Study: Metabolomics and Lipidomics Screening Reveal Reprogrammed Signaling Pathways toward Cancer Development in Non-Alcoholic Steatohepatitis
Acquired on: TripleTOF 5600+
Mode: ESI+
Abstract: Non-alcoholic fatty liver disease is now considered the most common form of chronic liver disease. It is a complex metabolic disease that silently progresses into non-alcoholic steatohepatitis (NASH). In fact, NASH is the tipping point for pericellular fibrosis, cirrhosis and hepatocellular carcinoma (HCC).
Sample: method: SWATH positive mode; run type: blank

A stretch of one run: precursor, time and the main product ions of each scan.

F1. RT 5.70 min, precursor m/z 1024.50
112.893;26.6
482.577;31.6
484.546;14.1
562.491;15.2
632.412;36.2
696.363;19.2
770.294;17.8
880.208;14.2
1002.085;25.3
1004.147;30.7
1006.093;69.1
1008.066;53.8
1010.071;100.0
1012.080;46.2

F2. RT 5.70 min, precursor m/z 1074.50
112.895;46.5
488.558;30.8
708.339;74.1
710.331;37.1
857.281;30.6
880.275;62.0
900.291;31.3
919.409;31.7
980.162;32.7
1018.091;100.0
1021.122;44.5
1055.281;33.9
1070.355;34.2
1071.344;34.2

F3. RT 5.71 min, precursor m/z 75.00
50.013;6.5
51.021;5.1
53.002;21.2
53.038;7.1
55.053;9.5
57.033;5.0
59.050;100.0
60.044;13.9
61.028;21.2
67.055;5.0
67.987;5.0
69.044;31.0
70.064;5.6
72.080;6.9

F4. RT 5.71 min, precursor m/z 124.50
55.054;13.8
58.067;18.3
59.050;67.8
59.073;19.6
65.039;29.5
67.052;17.9
73.065;40.8
77.039;17.6
79.053;15.4
81.072;19.3
91.055;23.2
118.086;100.0
121.031;29.7
122.098;38.3

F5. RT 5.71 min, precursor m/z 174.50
58.066;20.0
73.065;15.2
77.039;17.3
79.054;17.2
81.069;17.2
89.061;22.1
91.054;16.9
93.067;16.7
105.071;72.4
106.074;14.0
107.049;13.5
133.066;100.0
135.045;35.4
149.024;25.5

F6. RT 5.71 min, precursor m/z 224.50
89.058;22.2
91.054;21.2
111.114;19.0
133.087;24.6
145.100;20.0
149.022;71.9
159.065;31.6
165.054;29.4
177.053;22.3
195.123;49.2
205.156;100.0
208.134;24.5
219.172;20.2
220.180;28.8

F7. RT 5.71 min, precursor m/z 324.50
59.052;48.9
98.983;100.0
109.102;64.8
111.117;81.6
112.893;72.7
137.094;48.8
149.129;53.0
197.927;96.8
199.172;52.0
223.157;54.8
291.210;51.0
295.119;57.0
301.176;80.7
317.112;83.3

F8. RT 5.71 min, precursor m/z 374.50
73.047;17.8
149.024;30.3
199.926;6.5
250.973;8.2
267.001;59.6
268.002;15.6
268.996;13.1
281.051;10.9
353.932;8.2
355.071;100.0
356.072;43.9
357.070;26.0
371.102;55.7
372.101;24.2

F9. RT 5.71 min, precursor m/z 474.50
147.064;19.3
221.082;29.8
281.050;16.5
295.102;24.3
341.019;100.0
342.015;34.5
343.018;17.0
369.123;41.0
429.088;87.2
430.087;32.7
431.089;15.0
445.120;87.6
446.117;51.2
447.116;33.4

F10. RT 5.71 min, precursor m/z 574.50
221.087;56.2
223.083;42.2
262.761;58.1
264.757;55.4
334.688;65.6
338.681;58.9
355.080;42.6
370.103;57.7
371.118;47.0
372.082;57.9
534.187;100.0
551.216;70.7
552.212;70.7
557.104;44.3

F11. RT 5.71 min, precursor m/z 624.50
112.896;15.8
114.893;16.7
221.085;28.2
266.999;16.7
281.052;28.0
282.052;12.2
355.072;100.0
356.072;30.3
357.076;23.3
400.985;15.6
610.186;72.1
611.184;32.6
612.189;46.3
614.198;11.9

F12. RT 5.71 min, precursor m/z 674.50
221.085;18.6
223.089;25.7
262.761;34.2
281.047;19.3
336.699;26.5
341.019;100.0
342.024;37.4
343.020;32.2
355.072;61.9
357.048;28.9
429.095;76.1
430.099;30.0
431.092;23.8
655.252;19.6
